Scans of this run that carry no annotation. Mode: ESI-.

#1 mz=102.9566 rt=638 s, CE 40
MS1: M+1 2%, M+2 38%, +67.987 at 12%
52.9878; 116
59.0131; 999
61.9875; 154
74.9612; 195

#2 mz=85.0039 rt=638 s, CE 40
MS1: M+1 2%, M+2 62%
57.9927; 53
82.0599; 10
85.0038; 999

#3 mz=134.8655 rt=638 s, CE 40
53.4267; 12
55.5829; 13
58.8642; 13
88.4944; 13
116.3174; 12
127.8185; 12
134.8656; 999

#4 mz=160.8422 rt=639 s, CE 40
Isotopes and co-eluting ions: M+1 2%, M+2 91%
71.0132; 80
73.0292; 119
104.9862; 61
132.9814; 59
139.0096; 50
143.0422; 54
160.8421; 999

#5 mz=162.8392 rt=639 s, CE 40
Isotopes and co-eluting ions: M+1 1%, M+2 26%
82.0410; 41
88.9789; 47
118.9932; 507
121.0520; 204
162.8392; 999

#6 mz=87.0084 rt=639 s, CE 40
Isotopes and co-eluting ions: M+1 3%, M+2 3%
72.0263; 115
82.5122; 94
87.0083; 999

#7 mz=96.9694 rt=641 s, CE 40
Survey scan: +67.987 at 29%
78.9585; 999
96.9694; 163

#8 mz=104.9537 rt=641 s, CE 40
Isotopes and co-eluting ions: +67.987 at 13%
62.4850; 933
74.3505; 999
94.1121; 939
103.2699; 821

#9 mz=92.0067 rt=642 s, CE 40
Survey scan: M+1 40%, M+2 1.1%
64.0061; 13
65.0139; 999

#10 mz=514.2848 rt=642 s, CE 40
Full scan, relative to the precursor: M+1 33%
61.0229; 123
122.9759; 999
153.0760; 138
174.9559; 187
286.1059; 122
291.6849; 134
442.4669; 143
514.2838; 209

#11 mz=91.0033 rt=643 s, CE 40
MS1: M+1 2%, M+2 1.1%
65.0137; 999
75.3067; 462

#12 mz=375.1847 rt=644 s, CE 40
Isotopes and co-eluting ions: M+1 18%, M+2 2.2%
51.0400; 27
63.9619; 152
79.9569; 999
80.9649; 836
102.9575; 31
139.0890; 24
191.0741; 52
226.8707; 27
293.2121; 180
375.1811; 225

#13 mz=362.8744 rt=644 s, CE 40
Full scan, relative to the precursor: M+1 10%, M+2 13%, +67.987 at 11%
51.9004; 999
102.3721; 959
128.8075; 869
136.1326; 882
169.7074; 862

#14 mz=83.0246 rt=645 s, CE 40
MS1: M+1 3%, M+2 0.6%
66.9587; 5
68.0011; 10
83.0247; 999

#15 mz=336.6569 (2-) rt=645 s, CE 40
125.9243; 692
157.2692; 796
560.4166; 979
617.4454; 999

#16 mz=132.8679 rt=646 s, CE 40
61.9507; 18
65.0139; 16
82.9827; 14
96.9062; 13
96.9691; 25
100.0886; 15
105.8743; 14
113.9923; 16
121.0286; 15
132.8680; 999

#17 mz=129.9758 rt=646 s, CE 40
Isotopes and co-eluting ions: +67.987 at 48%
61.9878; 999
65.0139; 27
107.0753; 27

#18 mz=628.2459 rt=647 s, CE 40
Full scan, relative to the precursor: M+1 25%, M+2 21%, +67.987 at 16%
106.9809; 200
124.0078; 346
189.9842; 166
219.0480; 206
536.2352; 999
582.2462; 421

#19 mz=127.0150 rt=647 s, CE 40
125.0099; 999

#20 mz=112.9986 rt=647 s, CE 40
68.9952; 999
84.9903; 19

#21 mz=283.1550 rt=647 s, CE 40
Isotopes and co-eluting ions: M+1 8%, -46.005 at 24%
65.7740; 383
74.0470; 451
85.6297; 363
101.6013; 368
108.5936; 406
120.1943; 374
147.7489; 391
214.4674; 468
239.1657; 656
283.1562; 999

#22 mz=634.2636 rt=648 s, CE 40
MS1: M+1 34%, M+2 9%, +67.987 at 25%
66.9815; 44
80.9648; 54
214.0891; 54
467.1028; 58
498.2915; 999
498.3599; 84

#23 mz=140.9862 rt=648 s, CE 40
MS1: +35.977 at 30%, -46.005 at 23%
82.9540; 439
83.0247; 256
97.0596; 999

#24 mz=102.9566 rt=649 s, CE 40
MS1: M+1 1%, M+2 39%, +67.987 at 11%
59.0132; 999
60.1204; 111
61.9879; 124
74.9615; 227

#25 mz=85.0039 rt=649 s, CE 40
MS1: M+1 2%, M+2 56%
53.9927; 9
57.9927; 50
85.0039; 999

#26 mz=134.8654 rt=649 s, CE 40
50.7057; 14
65.0137; 18
66.7610; 13
79.5357; 14
81.7044; 18
134.8656; 999

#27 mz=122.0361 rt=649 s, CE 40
60.9529; 97
61.9877; 999
122.0353; 175

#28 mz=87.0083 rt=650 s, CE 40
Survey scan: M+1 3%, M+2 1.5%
58.3912; 70
59.4227; 83
76.6665; 82
84.6829; 85
87.0084; 999

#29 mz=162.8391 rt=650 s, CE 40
61.5295; 55
62.3826; 53
97.7660; 52
118.9927; 679
121.0520; 114
141.4133; 57
162.8390; 999

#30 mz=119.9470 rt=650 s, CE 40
61.9877; 999
109.8427; 26

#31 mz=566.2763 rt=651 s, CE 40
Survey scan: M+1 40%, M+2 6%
172.0782; 100
179.1487; 105
333.8070; 122
498.2929; 999

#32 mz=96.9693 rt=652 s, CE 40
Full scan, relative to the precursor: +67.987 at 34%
78.9585; 999
96.9691; 148

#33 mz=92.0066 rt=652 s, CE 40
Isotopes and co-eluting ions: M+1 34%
50.0029; 21
65.0139; 999

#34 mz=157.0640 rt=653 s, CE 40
65.3486; 988
90.4712; 921
116.0279; 999

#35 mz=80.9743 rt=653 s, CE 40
54.2973; 999

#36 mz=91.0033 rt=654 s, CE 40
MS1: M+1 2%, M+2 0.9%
64.2796; 950
66.4329; 999
70.6097; 828

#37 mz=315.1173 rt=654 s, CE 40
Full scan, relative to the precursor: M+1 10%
61.9877; 999
156.0669; 436
225.2363; 29
241.0437; 51
315.1184; 65

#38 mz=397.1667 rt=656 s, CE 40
79.9569; 485
99.0814; 215
129.0927; 145
171.1029; 36
177.0599; 59
199.1332; 307
221.1151; 142
329.2329; 999
351.2167; 43
397.1667; 161

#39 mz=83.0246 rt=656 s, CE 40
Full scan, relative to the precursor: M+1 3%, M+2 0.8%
66.9586; 8
68.0008; 13
83.0247; 999

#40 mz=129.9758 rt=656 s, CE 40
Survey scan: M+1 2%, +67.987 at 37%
61.9878; 999
65.0141; 22
73.0040; 15
84.9845; 15
89.0140; 18
103.0299; 17

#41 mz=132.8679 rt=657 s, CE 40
74.2859; 13
91.0299; 16
99.9518; 15
132.8680; 999

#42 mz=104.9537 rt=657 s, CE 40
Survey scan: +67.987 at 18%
50.5223; 979
87.4996; 999

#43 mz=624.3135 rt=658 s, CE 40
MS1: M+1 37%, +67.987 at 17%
92.0826; 200
112.9860; 999
216.9660; 182
258.2276; 181
273.2687; 223
334.8356; 213
375.4137; 196
393.9478; 237

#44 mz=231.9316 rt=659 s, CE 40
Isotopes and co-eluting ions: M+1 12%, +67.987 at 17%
59.1532; 217
66.3026; 280
80.1961; 256
99.9258; 999
131.2393; 274
136.9325; 366
213.9187; 276

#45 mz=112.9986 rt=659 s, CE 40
68.9952; 999
84.9905; 19
112.9992; 11

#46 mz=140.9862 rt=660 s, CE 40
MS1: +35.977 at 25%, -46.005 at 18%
53.0429; 263
82.9540; 375
83.0250; 282
88.0997; 241
97.0595; 999
112.8921; 390

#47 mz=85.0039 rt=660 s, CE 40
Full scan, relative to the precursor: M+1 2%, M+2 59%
57.9927; 71
72.9600; 9
85.0039; 999

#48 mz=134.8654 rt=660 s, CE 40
54.8989; 10
62.0594; 11
107.0247; 12
134.8656; 999

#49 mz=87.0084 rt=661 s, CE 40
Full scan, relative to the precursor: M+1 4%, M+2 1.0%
54.3400; 77
69.3119; 91
76.9909; 79
79.8305; 75
87.0083; 999

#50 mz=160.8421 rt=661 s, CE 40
52.9602; 48
59.0130; 47
73.0290; 96
85.0288; 52
104.9862; 210
160.8423; 999

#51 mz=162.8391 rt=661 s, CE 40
74.9511; 51
118.9927; 669
121.0523; 124
162.8391; 999

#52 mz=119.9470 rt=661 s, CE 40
61.9877; 999
65.0139; 46

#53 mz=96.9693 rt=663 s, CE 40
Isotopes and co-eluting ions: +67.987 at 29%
78.9585; 999
96.9691; 165

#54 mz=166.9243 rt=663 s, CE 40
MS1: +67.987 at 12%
52.7543; 68
74.5513; 67
110.9344; 328
119.1823; 80
138.9297; 999
164.9724; 86

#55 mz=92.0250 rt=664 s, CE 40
57.0814; 11
64.0060; 12
65.0139; 999
92.0250; 440

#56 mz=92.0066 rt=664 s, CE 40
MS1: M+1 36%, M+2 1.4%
65.0139; 999

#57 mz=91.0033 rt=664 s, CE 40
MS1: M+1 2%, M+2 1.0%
55.2641; 546
57.2844; 438
60.6300; 516
65.0137; 999
75.2504; 475
79.7922; 589
82.6888; 583

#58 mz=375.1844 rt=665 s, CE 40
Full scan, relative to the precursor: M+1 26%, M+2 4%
63.9619; 331
79.9570; 999
80.9648; 80
92.0872; 91
102.9567; 52
191.0751; 162
201.1128; 55
329.2320; 303
351.2320; 40
375.1831; 152

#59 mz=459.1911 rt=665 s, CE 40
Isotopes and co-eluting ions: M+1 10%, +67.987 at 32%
149.0972; 543
226.1694; 555
257.0721; 999
387.0823; 588
413.1874; 936

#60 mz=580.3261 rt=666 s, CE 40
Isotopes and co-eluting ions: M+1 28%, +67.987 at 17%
78.9589; 338
84.8832; 198
107.8948; 216
135.8740; 255
137.0394; 226
209.1546; 249
277.2200; 356
295.2295; 402
520.3082; 999

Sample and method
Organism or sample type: Canis lupus familiaris
Acquired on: Thermo Q Exactive Orbitrap
Material: serum
This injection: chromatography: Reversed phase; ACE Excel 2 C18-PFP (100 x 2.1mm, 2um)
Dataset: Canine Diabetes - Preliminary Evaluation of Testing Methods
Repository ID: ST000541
